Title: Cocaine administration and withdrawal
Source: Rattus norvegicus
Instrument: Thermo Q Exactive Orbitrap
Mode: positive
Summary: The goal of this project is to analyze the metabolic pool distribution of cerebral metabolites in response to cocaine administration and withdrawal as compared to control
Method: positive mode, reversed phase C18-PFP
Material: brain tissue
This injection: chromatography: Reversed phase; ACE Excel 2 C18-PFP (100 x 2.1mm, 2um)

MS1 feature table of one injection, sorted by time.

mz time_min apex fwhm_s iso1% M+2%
289.1 5.05 9.2e5 2 16 4
311.3 5.05 6.8e5 2 22 -
330.2 5.05 1.2e5 4 33 -
288.3 5.06 1.6e5 3 - -
540.1 5.08 2.9e5 3 27 8
341.9 5.09 3.0e5 2 16 -
325.0 5.09 1.6e5 2 - -
198.9 5.11 2.4e5 19 - -
277.9 5.11 2.1e5 2 - -
229.2 5.11 1.4e5 3 - -
283.2 5.11 1.3e5 2 - -
246.1 5.11 1.8e5 2 27 -
260.0 5.12 2.1e5 2 19 -
164.9 5.13 1.5e5 18 - -
324.4 5.13 1.2e6 2 24 4
323.5 5.13 2.4e5 2 - -
346.3 5.13 1.4e5 2 - -
337.3 5.16 2.9e5 3 22 -
332.0 5.16 5.0e5 2 19 -
87.1 5.16 4.6e5 35 8 -
96.2 5.16 2.3e5 3 - -
196.8 5.16 1.3e5 20 - -
200.8 5.16 1.3e5 19 - -
102.2 5.17 4.2e5 10 11 -
612.2 5.17 1.6e5 2 41 16
426.2 5.18 2.2e5 2 27 -
198.2 5.18 1.2e5 24 - -
90.1 5.19 5.6e5 113 - -
361.1 5.23 3.3e6 2 19 3
383.3 5.23 1.4e6 2 18 4
378.2 5.23 1.2e7 3 21 3
360.5 5.23 3.7e5 3 - -
329.9 5.23 2.9e5 2 22 -
279.1 5.24 2.9e5 3 21 -
335.3 5.24 1.4e5 3 21 -
334.1 5.25 1.8e5 2 - -
290.1 5.31 1.7e5 3 24 18
206.2 5.31 1.3e5 3 22 -
450.2 5.36 1.5e7 2 24 4
433.1 5.36 5.1e6 2 21 5
455.4 5.36 3.1e6 2 28 5
533.6 5.36 1.9e5 2 - -
522.1 5.36 1.9e5 2 51 -
492.1 5.36 1.8e5 3 45 -
236.4 5.36 1.6e5 2 - -
502.3 5.43 1.4e5 2 39 -
394.2 5.45 1.9e5 2 34 -
522.3 5.46 1.5e7 2 29 5
527.5 5.46 3.5e6 2 29 6
505.2 5.46 2.9e6 2 29 6
504.5 5.46 4.0e5 3 - -
564.1 5.46 2.2e5 2 42 26
281.3 5.46 2.0e5 2 - -
594.1 5.46 1.5e5 2 39 -
272.3 5.46 1.4e5 2 - -
370.2 5.47 2.2e5 2 29 -
346.1 5.51 2.1e5 2 24 7
396.1 5.53 3.8e5 2 26 -
401.4 5.53 1.5e5 2 24 -
636.2 5.54 1.4e5 3 33 -
594.3 5.54 7.8e6 2 31 7
577.2 5.54 1.2e6 2 32 8
576.6 5.54 2.2e5 3 - -
599.5 5.55 2.2e6 2 33 8
480.3 5.55 1.6e5 2 33 16
372.2 5.56 2.8e5 2 23 -
343.0 5.62 1.4e5 3 - -
666.4 5.63 4.8e6 2 37 9
671.6 5.63 1.7e6 2 39 11
649.2 5.63 5.5e5 2 39 10
353.4 5.64 1.3e5 3 - -
348.1 5.64 2.1e5 3 29 -
322.2 5.64 1.6e5 2 28 -
374.1 5.67 8.4e5 2 23 -
734.4 5.67 1.4e5 3 - -
379.4 5.68 2.4e5 2 30 -
738.4 5.73 1.0e6 2 39 12
378.3 5.73 4.0e5 2 - -
743.7 5.73 1.9e5 3 52 16
870.5 5.80 1.6e5 18 58 -
810.4 5.82 2.1e5 3 52 17
414.3 5.82 2.0e5 2 10 25
161.0 5.83 1.8e5 28 - -
391.1 5.85 1.6e5 3 28 -
381.4 5.86 2.8e5 3 26 -
359.2 5.86 1.6e5 2 26 -
371.1 5.86 1.4e5 4 35 -
376.2 5.86 7.5e5 3 29 -
738.8 5.86 3.4e5 2 37 8
388.1 5.86 1.8e5 2 29 -
417.4 5.92 6.4e5 4 26 -
805.5 5.94 1.9e7 3 - -
807.6 5.94 2.3e6 4 - -
803.2 5.94 8.6e5 2 - -
410.4 5.94 3.0e5 2 - -
96.6 5.94 1.8e5 4 - -
412.9 5.94 1.5e5 4 - -
603.8 5.94 1.3e5 3 45 -
495.8 5.94 1.3e5 4 - -
395.2 5.95 1.1e7 3 21 4
811.0 5.95 1.1e7 3 40 12
807.0 5.95 6.0e6 3 - -
810.1 5.95 1.7e6 3 - -
454.0 5.95 4.2e5 4 36 -
619.7 5.95 3.4e5 2 - -
802.4 5.95 2.3e5 4 - -
818.8 5.95 1.5e5 2 53 21
603.5 5.95 1.3e5 3 46 -
620.6 5.95 8.5e5 4 46 -
808.9 5.95 4.0e5 3 - -
623.5 5.96 1.5e5 2 - -
438.8 5.96 1.4e5 3 - -
411.6 5.97 1.2e6 4 - -
624.2 5.97 1.2e5 3 55 -
207.8 6.00 1.9e5 4 - -
204.1 6.01 3.2e5 3 - -
332.7 6.01 2.3e5 4 29 -
206.7 6.02 6.4e5 4 - -
176.1 6.02 1.7e5 4 - -
204.7 6.02 1.3e6 4 14 -
173.0 6.02 1.1e6 4 - -
328.7 6.02 6.4e5 4 - -
330.8 6.02 5.3e5 4 29 -
326.7 6.02 5.3e5 4 - -
198.8 6.02 5.0e5 7 19 -
208.7 6.02 4.4e5 4 - -
177.0 6.02 3.8e5 4 - -
282.6 6.02 3.3e5 3 11 -
161.0 6.02 2.8e5 2 - -
288.6 6.02 2.1e5 3 14 -
256.8 6.02 1.9e5 5 - -
200.9 6.02 1.9e5 18 - -
268.7 6.02 1.7e5 16 - -
174.9 6.03 6.7e5 4 - -
329.9 6.03 2.9e5 4 - -
274.8 6.03 1.3e5 3 23 -
410.8 6.08 1.6e5 3 - -
608.3 6.08 1.5e5 16 - -
871.5 6.08 1.3e5 14 45 -
870.4 6.10 2.0e5 15 - -
664.1 6.21 2.0e5 11 - -
186.9 6.22 3.0e5 8 - -
153.1 6.24 1.7e5 5 - -
204.7 6.25 3.1e5 3 - -
139.1 6.25 2.9e5 5 7 -
206.8 6.25 1.5e5 3 - -
175.0 6.25 1.4e5 3 - -
198.1 6.26 1.3e5 25 - -
181.0 6.27 5.8e5 8 - -
125.1 6.27 2.1e5 7 10 -
90.2 6.27 2.0e5 8 - -
180.3 6.28 2.0e5 19 - -
182.0 6.29 3.6e5 6 - -
195.8 6.30 2.1e6 10 16 -
96.8 6.30 1.1e6 13 - -
164.2 6.31 1.4e5 26 - -
194.0 6.32 1.5e5 13 - -
195.2 6.34 3.0e5 13 - -
209.8 6.42 2.0e5 31 - -
165.0 6.43 2.7e5 22 - -
